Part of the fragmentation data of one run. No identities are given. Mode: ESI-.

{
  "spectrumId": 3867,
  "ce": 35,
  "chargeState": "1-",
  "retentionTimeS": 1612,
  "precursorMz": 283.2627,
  "Mz": [55.002, 283.263],
  "y": [1, 100]
}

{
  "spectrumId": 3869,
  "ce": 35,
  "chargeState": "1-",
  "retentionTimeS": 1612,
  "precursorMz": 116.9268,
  "Mz": [59.989, 60.991, 73.028, 99.007, 99.924, 113.941, 116.927],
  "y": [1, 1, 6, 1, 20, 1, 100]
}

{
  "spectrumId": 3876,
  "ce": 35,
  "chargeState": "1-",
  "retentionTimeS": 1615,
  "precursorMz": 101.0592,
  "Mz": [52.073, 56.994, 75.879, 101.059],
  "y": [1, 1, 1, 100]
}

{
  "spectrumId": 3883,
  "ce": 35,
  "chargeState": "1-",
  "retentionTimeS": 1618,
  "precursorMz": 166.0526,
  "Mz": [79.956, 80.963, 166.053],
  "y": [36, 3, 100]
}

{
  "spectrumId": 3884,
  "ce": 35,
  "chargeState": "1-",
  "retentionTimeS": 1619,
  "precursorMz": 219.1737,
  "Mz": [84.736, 171.634, 219.174],
  "y": [1, 1, 100]
}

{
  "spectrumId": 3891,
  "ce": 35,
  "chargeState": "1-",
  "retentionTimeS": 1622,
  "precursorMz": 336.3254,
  "Mz": [58.028, 68.953, 148.930, 197.109, 223.083, 227.985, 336.326],
  "y": [5, 3, 2, 4, 2, 3, 100]
}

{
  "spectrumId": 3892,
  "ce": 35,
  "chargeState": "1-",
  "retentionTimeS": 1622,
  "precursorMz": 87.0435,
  "Mz": [87.007, 87.044],
  "y": [4, 100]
}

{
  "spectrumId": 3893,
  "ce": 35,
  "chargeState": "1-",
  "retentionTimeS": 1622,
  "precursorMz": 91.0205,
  "Mz": [74.989, 75.961, 91.021],
  "y": [100, 9, 17]
}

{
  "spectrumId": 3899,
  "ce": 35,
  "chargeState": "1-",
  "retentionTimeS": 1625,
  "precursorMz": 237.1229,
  "Mz": [90.882, 104.986, 193.133, 196.184, 237.123],
  "y": [1, 1, 15, 2, 100]
}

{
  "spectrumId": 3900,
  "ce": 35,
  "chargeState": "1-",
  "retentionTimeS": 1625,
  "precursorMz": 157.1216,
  "Mz": [83.005, 90.970, 113.059, 113.096, 157.122],
  "y": [2, 7, 14, 2, 100]
}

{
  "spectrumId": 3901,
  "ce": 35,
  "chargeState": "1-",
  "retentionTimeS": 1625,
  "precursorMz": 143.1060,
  "Mz": [60.910, 99.044, 143.106],
  "y": [4, 21, 100]
}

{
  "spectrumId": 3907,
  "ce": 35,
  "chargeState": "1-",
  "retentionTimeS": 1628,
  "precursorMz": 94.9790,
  "Mz": [76.968, 94.979],
  "y": [100, 49]
}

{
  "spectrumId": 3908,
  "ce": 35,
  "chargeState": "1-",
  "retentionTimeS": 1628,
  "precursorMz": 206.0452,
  "Mz": [79.956, 166.053],
  "y": [8, 100]
}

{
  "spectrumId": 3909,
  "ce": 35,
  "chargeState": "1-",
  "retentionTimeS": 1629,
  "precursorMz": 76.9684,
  "Mz": [59.984, 76.968],
  "y": [1, 100]
}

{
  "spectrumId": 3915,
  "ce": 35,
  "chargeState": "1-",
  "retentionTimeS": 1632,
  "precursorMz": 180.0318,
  "Mz": [58.028, 79.956, 80.963, 93.903, 105.942, 180.032],
  "y": [4, 29, 11, 3, 4, 100]
}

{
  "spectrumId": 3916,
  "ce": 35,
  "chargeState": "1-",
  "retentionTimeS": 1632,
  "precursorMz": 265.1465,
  "Mz": [60.285, 64.564, 75.851, 78.393, 96.958, 124.767, 125.231, 177.548, 265.147],
  "y": [5, 4, 5, 5, 68, 5, 6, 5, 100]
}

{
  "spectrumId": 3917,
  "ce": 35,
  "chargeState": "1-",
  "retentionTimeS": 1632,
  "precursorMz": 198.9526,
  "Mz": [128.995, 155.149, 180.942, 198.952],
  "y": [45, 16, 21, 100]
}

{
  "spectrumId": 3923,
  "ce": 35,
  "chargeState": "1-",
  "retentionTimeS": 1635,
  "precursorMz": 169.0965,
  "Mz": [68.013, 71.012, 81.951, 82.028, 125.096, 137.116, 169.097],
  "y": [3, 5, 2, 2, 3, 2, 100]
}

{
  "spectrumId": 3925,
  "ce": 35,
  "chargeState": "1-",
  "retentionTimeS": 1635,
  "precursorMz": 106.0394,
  "Mz": [64.018, 65.013, 87.924, 106.039],
  "y": [7, 12, 5, 100]
}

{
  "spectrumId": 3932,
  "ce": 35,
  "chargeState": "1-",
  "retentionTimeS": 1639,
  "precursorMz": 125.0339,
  "Mz": [66.918, 67.063, 125.034],
  "y": [13, 12, 100]
}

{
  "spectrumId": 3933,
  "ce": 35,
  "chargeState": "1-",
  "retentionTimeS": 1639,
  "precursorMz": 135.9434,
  "Mz": [109.940, 135.943],
  "y": [100, 67]
}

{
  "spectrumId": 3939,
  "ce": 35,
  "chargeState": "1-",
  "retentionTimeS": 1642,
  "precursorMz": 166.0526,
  "Mz": [79.956, 80.964, 166.053],
  "y": [35, 3, 100]
}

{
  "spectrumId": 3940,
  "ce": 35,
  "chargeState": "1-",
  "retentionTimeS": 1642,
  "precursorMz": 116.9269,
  "Mz": [60.992, 73.028, 99.924, 116.927],
  "y": [1, 4, 20, 100]
}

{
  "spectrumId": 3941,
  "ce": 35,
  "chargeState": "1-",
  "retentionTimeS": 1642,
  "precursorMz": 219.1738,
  "Mz": [111.931, 184.906, 219.174],
  "y": [1, 1, 100]
}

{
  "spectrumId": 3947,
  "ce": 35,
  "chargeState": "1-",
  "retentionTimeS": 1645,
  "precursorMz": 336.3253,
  "Mz": [58.028, 83.865, 116.146, 119.112, 336.326],
  "y": [7, 2, 2, 2, 100]
}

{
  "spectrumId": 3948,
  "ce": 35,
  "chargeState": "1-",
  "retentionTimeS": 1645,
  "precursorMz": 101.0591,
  "Mz": [56.994, 61.214, 63.541, 101.059],
  "y": [2, 1, 1, 100]
}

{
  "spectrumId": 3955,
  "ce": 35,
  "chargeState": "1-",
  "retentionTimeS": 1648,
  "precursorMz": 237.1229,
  "Mz": [79.052, 193.133, 237.123],
  "y": [2, 19, 100]
}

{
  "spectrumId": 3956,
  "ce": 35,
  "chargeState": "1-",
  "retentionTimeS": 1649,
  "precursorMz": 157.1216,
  "Mz": [76.874, 84.092, 90.970, 113.059, 113.096, 149.999, 157.122],
  "y": [2, 2, 7, 14, 3, 2, 100]
}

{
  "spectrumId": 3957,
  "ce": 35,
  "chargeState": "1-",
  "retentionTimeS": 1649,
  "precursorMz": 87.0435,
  "Mz": [69.556, 87.044],
  "y": [4, 100]
}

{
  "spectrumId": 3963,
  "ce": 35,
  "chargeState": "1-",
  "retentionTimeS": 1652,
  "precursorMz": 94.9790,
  "Mz": [76.968, 94.979],
  "y": [100, 49]
}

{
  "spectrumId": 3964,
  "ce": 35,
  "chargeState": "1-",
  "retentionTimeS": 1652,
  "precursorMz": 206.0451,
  "Mz": [79.956, 166.053],
  "y": [7, 100]
}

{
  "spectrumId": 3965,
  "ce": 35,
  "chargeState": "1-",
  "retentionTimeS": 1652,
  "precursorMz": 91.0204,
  "Mz": [74.989, 75.961, 91.020],
  "y": [100, 9, 20]
}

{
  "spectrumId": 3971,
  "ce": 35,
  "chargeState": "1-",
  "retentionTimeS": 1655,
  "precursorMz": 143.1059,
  "Mz": [58.082, 92.900, 99.044, 108.059, 143.106],
  "y": [3, 4, 20, 4, 100]
}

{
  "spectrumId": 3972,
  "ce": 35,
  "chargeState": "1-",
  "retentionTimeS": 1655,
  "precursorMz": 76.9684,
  "Mz": [75.961, 76.968],
  "y": [6, 100]
}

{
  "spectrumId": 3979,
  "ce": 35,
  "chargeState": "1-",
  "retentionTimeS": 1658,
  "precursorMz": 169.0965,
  "Mz": [62.050, 71.012, 81.951, 125.096, 169.097],
  "y": [2, 9, 3, 5, 100]
}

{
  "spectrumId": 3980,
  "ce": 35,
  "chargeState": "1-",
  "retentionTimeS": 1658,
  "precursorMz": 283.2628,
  "Mz": [283.263, 283.296],
  "y": [100, 2]
}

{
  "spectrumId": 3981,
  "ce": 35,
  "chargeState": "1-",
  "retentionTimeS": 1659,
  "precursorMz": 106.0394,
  "Mz": [64.018, 65.013, 106.039],
  "y": [7, 14, 100]
}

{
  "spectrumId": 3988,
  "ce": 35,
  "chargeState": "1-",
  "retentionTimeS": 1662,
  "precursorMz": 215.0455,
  "Mz": [66.882, 79.956, 90.922, 166.053],
  "y": [4, 6, 5, 100]
}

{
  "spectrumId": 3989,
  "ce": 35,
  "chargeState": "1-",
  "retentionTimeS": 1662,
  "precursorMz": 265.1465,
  "Mz": [56.442, 58.994, 59.278, 60.720, 96.959, 210.278, 265.147],
  "y": [4, 4, 4, 5, 63, 5, 100]
}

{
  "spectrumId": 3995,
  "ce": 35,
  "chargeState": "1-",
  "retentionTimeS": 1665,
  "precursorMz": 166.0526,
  "Mz": [79.956, 80.964, 166.053],
  "y": [34, 3, 100]
}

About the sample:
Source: Homo sapiens
Instrument: Thermo Q Exactive Orbitrap
Material: primary NK cells from blood
Treatment: IL-2 and IL-15 stimulation
Time: day 3
Study: Primary human and mouse NK cell metabolomics
Accession: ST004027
